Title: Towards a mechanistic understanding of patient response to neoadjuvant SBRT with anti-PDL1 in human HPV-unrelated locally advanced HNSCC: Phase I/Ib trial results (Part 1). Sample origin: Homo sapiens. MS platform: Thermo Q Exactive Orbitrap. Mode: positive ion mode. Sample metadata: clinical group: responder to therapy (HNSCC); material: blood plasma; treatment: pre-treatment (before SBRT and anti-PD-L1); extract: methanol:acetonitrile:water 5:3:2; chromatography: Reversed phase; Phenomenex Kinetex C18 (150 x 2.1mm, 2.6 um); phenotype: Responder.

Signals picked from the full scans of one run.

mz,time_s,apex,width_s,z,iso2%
185.983,75,7.0e4,31,-,-
325.977,75,6.0e4,13,-,-
206.085,75,5.7e4,12,-,-
264.180,75,5.6e4,23,-,-
227.063,75,5.2e4,7,-,-
84.960,75,5.1e4,28,-,-
235.133,75,4.4e4,31,-,-
112.067,75,4.1e4,27,-,-
110.072,75,4.0e4,21,-,-
228.232,75,3.7e4,27,-,-
108.045,76,9.1e4,66,-,-
126.103,76,6.2e4,39,-,-
133.097,76,4.7e4,5,-,-
110.009,76,4.0e4,26,-,-
190.993,76,3.7e4,9,-,-
192.065,76,3.5e4,19,-,-
225.185,76,3.5e4,20,-,-
389.973,76,3.7e4,9,-,-
101.035,76,3.2e4,2,-,-
762.178,76,3.0e4,6,-,-
110.020,77,2.2e5,32,-,-
98.513,77,1.5e5,37,-,-
131.049,77,5.3e4,21,-,-
324.001,77,4.7e4,9,-,-
216.048,77,4.7e4,4,-,-
544.071,77,4.6e4,8,-,-
147.076,77,4.6e4,14,-,-
182.058,77,3.9e4,19,-,-
153.993,77,3.9e4,11,-,-
100.012,77,3.4e4,3,-,-
150.027,77,3.3e4,3,-,-
99.532,77,2.6e5,36,-,-
141.959,77,1.7e5,33,-,-
383.982,77,1.6e5,12,-,-
443.986,77,8.5e4,8,-,-
127.075,77,8.3e4,4,-,-
123.117,77,5.5e4,50,-,-
88.040,78,2.9e5,21,-,-
128.019,78,1.1e5,35,-,-
140.962,78,4.2e4,8,-,-
107.071,78,4.2e4,32,-,-
71.050,78,4.1e4,46,-,-
202.107,78,3.4e4,27,-,-
186.112,78,3.3e4,5,-,-
69.071,78,3.1e4,2,-,-
117.055,78,1.6e5,63,-,-
211.169,78,4.1e4,42,-,-
197.117,78,3.9e4,4,-,-
127.075,79,8.8e4,13,-,-
691.010,79,5.8e4,13,-,-
383.965,79,4.8e4,8,-,-
511.088,79,3.7e4,5,-,-
510.186,79,3.7e4,8,-,-
100.025,79,3.5e4,27,-,-
305.178,79,2.9e4,2,-,-
148.060,79,2.9e4,3,-,-
522.089,80,2.8e5,15,-,-
129.055,80,2.2e5,42,-,-
708.037,80,6.8e4,11,-,-
196.126,80,4.1e4,38,-,-
357.066,80,3.9e4,5,-,-
125.043,80,3.5e4,6,-,-
199.029,80,3.3e4,2,-,-
302.019,80,2.8e5,15,-,-
464.083,80,8.9e4,12,-,-
160.080,80,3.9e4,3,-,-
359.028,80,3.6e4,2,-,-
82.066,80,3.0e4,4,-,-
335.019,80,4.4e4,5,-,-
179.107,80,3.5e4,7,-,-
140.070,81,8.1e4,3,-,-
135.080,81,7.1e4,63,-,-
195.102,81,4.5e4,5,-,-
182.093,81,3.1e4,4,-,-
99.045,81,2.6e5,68,-,-
103.039,81,1.7e5,55,-,-
97.029,81,7.8e4,51,-,-
70.013,81,6.3e4,43,-,-
199.133,81,5.1e4,46,-,-
131.070,81,4.9e4,50,-,-
111.081,81,4.8e4,45,-,-
520.139,81,4.6e4,12,-,-
318.060,81,4.0e4,8,-,-
212.092,81,3.7e4,7,-,-
200.092,81,4.3e4,31,-,-
338.016,81,3.8e4,3,-,-
629.151,81,3.5e4,3,-,-
479.046,81,3.4e4,3,-,-
156.077,81,3.3e4,2,-,-
107.086,82,2.6e4,3,-,-
79.019,82,1.5e5,37,-,-
348.013,82,1.4e5,15,-,-
289.006,82,8.2e4,8,-,-
89.507,82,5.3e4,8,-,-
150.027,82,3.8e4,3,-,-
306.014,83,1.3e5,9,-,-
171.065,83,4.1e4,20,-,-
202.107,83,3.8e4,7,-,-
187.133,83,3.8e4,7,-,-
305.030,83,1.1e5,9,-,-
297.020,83,9.4e4,7,-,-
140.070,83,8.8e4,6,-,-
286.008,83,8.3e4,8,-,-
633.005,83,5.9e4,6,-,-
303.023,83,4.7e4,6,-,-
343.017,83,4.4e4,9,-,-
228.232,83,4.1e4,4,-,-
166.050,83,4.0e4,6,-,-
113.096,83,3.7e4,5,-,-
172.956,83,3.5e4,2,-,-
115.070,83,3.2e4,7,-,-
102.971,83,2.9e4,2,-,-
337.062,84,1.5e5,11,-,-
146.053,84,1.3e5,67,-,-
292.960,84,7.8e4,3,-,-
523.093,84,7.2e4,13,-,-
602.075,84,6.0e4,8,-,-
571.099,84,5.4e4,9,-,-
650.032,84,5.4e4,8,-,-
200.024,84,5.1e4,7,-,-
241.050,84,5.1e4,5,-,-
98.014,84,5.1e4,15,-,-
138.066,84,4.2e4,15,-,-
350.119,84,4.2e4,8,-,-
385.980,84,3.8e4,5,-,-
109.029,84,3.6e4,21,-,-
333.119,84,3.4e4,5,-,-
148.060,84,3.4e4,2,-,-
122.547,84,9.3e4,3,-,-
285.040,84,8.9e4,6,-,-
168.077,84,5.9e4,62,-,-
158.972,84,4.8e4,10,-,-
113.024,84,4.5e4,4,-,-
73.029,84,4.3e4,56,-,-
82.066,84,4.2e4,4,-,-
87.081,84,4.1e4,8,-,-
73.066,84,3.8e4,5,-,-
112.067,84,3.3e4,2,-,-
99.513,84,3.5e4,4,-,-
115.087,84,2.9e4,2,-,-
295.922,85,5.6e4,2,-,-
290.313,85,5.2e4,3,-,-
111.044,85,1.1e5,68,-,-
141.055,85,6.4e4,50,-,-
173.081,85,4.3e4,6,-,-
81.034,85,3.5e4,2,-,-
391.284,85,4.3e4,6,-,-
337.014,86,2.8e5,14,1,-
363.035,86,1.7e5,16,-,-
354.040,86,1.4e5,12,-,-
355.025,86,1.3e5,13,-,-
293.235,86,1.1e5,4,-,-
369.025,86,6.7e4,12,-,-
350.015,86,5.8e4,15,-,-
345.017,86,5.5e4,11,-,-
210.061,86,4.6e4,10,-,-
112.967,86,4.5e4,19,-,-
138.091,86,4.4e4,11,-,-
238.099,86,4.4e4,15,-,-
140.034,86,3.9e4,9,-,-
145.041,86,3.9e4,6,-,-
447.099,86,3.4e4,3,-,-
173.117,86,7.9e4,10,-,-
538.146,86,5.7e4,53,-,-
221.117,86,5.2e4,10,-,-
612.162,86,5.1e4,48,-,-
203.048,86,4.8e4,5,-,-
128.082,86,4.6e4,2,-,-
150.091,86,3.0e4,3,-,-
581.097,87,1.7e5,9,-,-
187.000,87,1.1e5,7,-,-
578.098,87,5.8e4,9,-,-
234.995,87,4.5e4,10,-,-
241.074,87,4.3e4,4,-,-
159.065,87,3.5e4,5,-,-
872.184,87,2.9e5,9,-,-
249.108,87,1.3e5,14,-,-
293.229,87,1.3e5,2,-,-
636.104,87,1.1e5,9,-,-
660.082,87,1.0e5,11,-,-
378.041,87,8.7e4,10,-,-
332.206,87,7.5e4,7,-,-
674.075,87,7.4e4,12,-,-
355.012,87,6.6e4,11,-,-
65.425,87,6.6e4,6,-,-
357.066,87,5.7e4,4,-,-
370.023,87,5.7e4,12,-,-
185.023,87,4.7e4,3,-,-
174.076,87,3.6e4,3,-,-
251.185,87,3.7e4,4,-,-
429.089,87,3.0e4,3,-,-
100.113,88,3.9e4,4,-,-
160.080,88,3.6e4,2,-,-
178.086,88,5.0e4,14,-,-
95.044,88,4.7e4,4,-,-
116.043,88,3.3e4,2,-,-
173.081,88,4.5e4,5,-,-
174.112,88,4.4e4,6,-,-
345.017,88,4.0e4,2,-,-
101.035,88,3.8e4,9,-,-
109.065,88,3.3e4,5,-,-
87.056,88,3.3e4,6,-,-
295.927,89,1.8e5,4,-,-
640.104,89,1.1e5,10,-,-
181.122,89,6.9e4,54,-,-
185.117,89,6.5e4,59,-,-
109.522,89,6.0e4,7,-,-
128.062,89,5.9e4,60,-,-
582.099,89,4.5e4,5,-,-
112.051,89,4.3e4,8,-,-
539.146,89,4.2e4,13,-,-
211.169,89,4.2e4,2,-,-
182.093,89,3.0e4,2,-,-
292.957,89,1.2e5,4,-,-
873.187,89,1.0e5,8,-,-
146.045,89,9.1e4,7,-,-
218.085,89,6.6e4,5,-,-
237.124,89,5.5e4,4,-,-
630.106,89,5.0e4,12,-,-
140.082,89,4.8e4,8,-,-
188.128,89,4.3e4,2,-,-
894.165,89,4.3e4,5,-,-
150.027,89,4.2e4,5,-,-
162.065,89,3.9e4,4,-,-
97.065,89,2.9e4,3,-,-
85.077,89,2.3e5,6,-,-
87.092,89,1.3e5,2,-,-
354.012,89,7.7e4,9,-,-
127.058,89,3.5e4,4,-,-
290.301,90,1.0e5,4,-,-
295.935,90,9.4e4,2,-,-
225.184,90,5.1e4,10,-,-
168.102,90,5.0e4,4,-,-
359.027,90,3.5e4,3,-,-
117.074,90,2.7e4,3,-,-
933.196,90,4.5e4,2,-,-
167.081,90,4.2e4,6,-,-
129.046,90,2.0e5,5,-,-
227.164,90,5.3e4,26,-,-
212.091,90,3.9e4,11,-,-
874.190,90,3.7e4,2,-,-
150.091,90,3.6e4,3,-,-
290.306,91,2.8e5,4,-,-
295.930,91,2.8e5,3,-,-
624.138,91,6.1e4,6,-,-
646.102,91,5.0e4,8,-,-
374.099,91,4.8e4,3,-,-
175.031,91,2.2e5,23,2,-
142.123,91,6.4e4,8,-,-
186.112,91,3.9e4,5,-,-
356.010,91,4.7e4,2,-,-
241.074,91,4.4e4,12,-,-
264.181,91,4.4e4,2,-,-
613.164,91,4.4e4,3,-,-
188.092,91,4.3e4,3,-,-
204.123,91,4.2e4,6,-,-
632.190,91,4.1e4,2,-,-
159.065,91,4.0e4,7,-,-
99.092,91,3.3e4,2,-,-
168.055,91,2.8e4,3,-,-
195.102,92,4.6e4,13,-,-
166.050,92,5.3e4,12,-,-
75.045,92,4.0e4,8,-,-
73.066,92,2.6e4,2,-,-
761.266,93,1.0e5,11,-,-
921.193,93,8.2e4,12,-,-
110.060,93,2.7e5,17,-,-
814.178,93,1.7e5,15,-,-
248.095,93,1.1e5,8,-,-
73.399,93,5.4e4,3,-,-
130.123,93,4.5e4,12,-,-
81.034,93,3.4e4,4,-,-
127.058,93,3.1e4,3,-,-
246.134,93,2.9e4,2,-,-
608.173,93,6.1e4,2,-,-
268.979,93,6.0e4,13,-,-
137.059,93,5.7e4,6,-,-
928.193,93,5.6e4,12,-,-
185.153,93,5.3e4,6,-,-
168.123,93,5.1e4,5,-,-
126.046,93,4.5e4,6,-,-
684.201,93,4.3e4,3,-,-
182.058,93,4.1e4,5,-,-
133.050,93,4.0e4,11,-,-
110.072,93,3.7e4,3,-,-
157.049,93,3.3e4,2,-,-
264.182,93,3.0e4,3,-,-
191.102,94,2.3e5,22,-,-
88.040,94,2.3e5,2,-,-
147.056,94,2.1e5,6,-,-
133.069,94,1.5e5,14,-,-
140.070,94,9.8e4,7,-,-
65.425,94,7.1e4,11,-,-
233.085,94,6.7e4,1,-,-
83.050,94,6.1e4,55,-,-
820.274,94,5.4e4,7,-,-
155.081,94,4.8e4,17,-,-
213.148,94,4.4e4,4,-,-
211.169,94,4.3e4,10,-,-
165.091,94,4.2e4,2,-,-
374.099,94,3.9e4,1,-,-
69.071,94,2.7e4,3,-,-
587.192,94,1.1e5,10,-,-
127.075,94,1.0e5,4,-,-
157.122,94,8.6e4,8,-,-
815.181,94,8.1e4,10,-,-
356.069,94,8.0e4,14,-,-
162.065,94,7.6e4,3,-,-
98.072,94,7.5e4,5,-,-
428.037,94,5.4e4,10,-,-
111.092,94,5.3e4,4,-,-
146.060,94,5.2e4,3,-,-
297.107,94,4.9e4,13,-,-
762.270,94,4.6e4,4,-,-
112.067,94,4.6e4,2,-,-
113.096,94,4.6e4,5,-,-
80.025,94,4.6e4,4,-,-
109.029,94,4.4e4,10,-,-
145.040,94,4.3e4,11,-,-
138.066,94,4.1e4,4,-,-
227.164,94,4.0e4,7,-,-
165.066,94,3.9e4,3,-,-
172.169,94,3.5e4,2,-,-
233.090,94,3.4e4,2,-,-
215.164,94,3.2e4,3,-,-
69.034,94,6.3e4,58,-,-
111.081,94,4.2e4,10,-,-
193.122,94,4.2e4,10,-,-
144.982,94,2.7e4,2,-,-
88.024,95,5.3e4,8,-,-
135.117,95,5.2e4,4,-,-
140.034,95,4.7e4,14,-,-
447.099,95,3.8e4,2,-,-
148.060,95,2.9e4,5,-,-
292.962,95,2.7e5,10,-,-
187.096,95,1.9e5,68,-,-
146.045,95,1.3e5,10,-,-
528.185,95,1.1e5,11,-,-
819.272,95,1.1e5,8,-,-
241.216,95,7.9e4,65,-,-
85.065,95,6.2e4,55,-,-
584.205,95,5.2e4,8,-,-
211.133,95,4.0e4,8,-,-
118.032,95,3.9e4,3,-,-
667.174,95,3.9e4,4,-,-
115.070,95,3.8e4,6,-,-
174.128,95,3.2e4,4,-,-
292.958,95,2.1e5,4,-,-
127.075,95,9.2e4,3,-,-
139.086,95,4.5e4,2,-,-
152.082,95,4.4e4,3,-,-
188.092,95,3.5e4,5,-,-
100.048,95,3.5e4,2,-,-
129.046,95,1.9e5,12,-,-
932.193,95,8.1e4,12,-,-
901.234,95,4.3e4,7,-,-
203.091,95,4.1e4,4,-,-
172.206,95,3.6e4,11,-,-
290.312,96,2.5e5,4,-,-
295.923,96,2.4e5,4,-,-
147.065,96,6.5e4,39,-,-
253.217,96,4.7e4,3,-,-
168.102,96,4.6e4,6,-,-
144.085,96,3.9e4,3,-,-
222.112,96,3.8e4,2,-,-
251.185,96,3.7e4,5,-,-
204.086,96,1.1e5,8,-,-
915.224,96,7.6e4,9,-,-
198.097,96,6.7e4,2,-,-
195.138,96,6.3e4,7,-,-
899.257,96,5.9e4,7,-,-
612.163,96,5.5e4,9,-,-
134.060,96,3.7e4,3,-,-
87.056,96,3.0e4,2,-,-
190.090,96,2.4e5,20,-,-
88.040,96,2.3e5,4,-,-
295.933,96,2.0e5,3,-,-
878.280,96,1.7e5,8,-,-
163.112,96,3.6e4,7,-,-
75.045,96,3.6e4,3,-,-
133.097,96,3.5e4,7,-,-
185.092,96,3.1e4,3,-,-
182.093,96,3.0e4,2,-,-
955.199,97,8.0e4,14,1,-
99.081,97,5.7e4,8,-,-
187.041,97,4.9e4,11,-,-
87.081,97,4.3e4,5,-,-
145.061,97,4.2e4,2,-,-
97.992,97,3.4e4,2,-,-
165.055,97,3.3e4,3,-,-
147.113,97,5.2e4,4,-,-
173.081,97,4.9e4,4,-,-
435.170,97,3.5e4,4,-,-
129.091,97,2.9e4,3,-,-
215.164,98,3.0e4,4,-,-
183.065,98,4.8e4,55,-,-
209.154,98,4.3e4,9,-,-
166.026,98,2.2e5,14,-,-
147.056,98,2.1e5,3,-,-
165.091,98,4.5e4,2,-,-
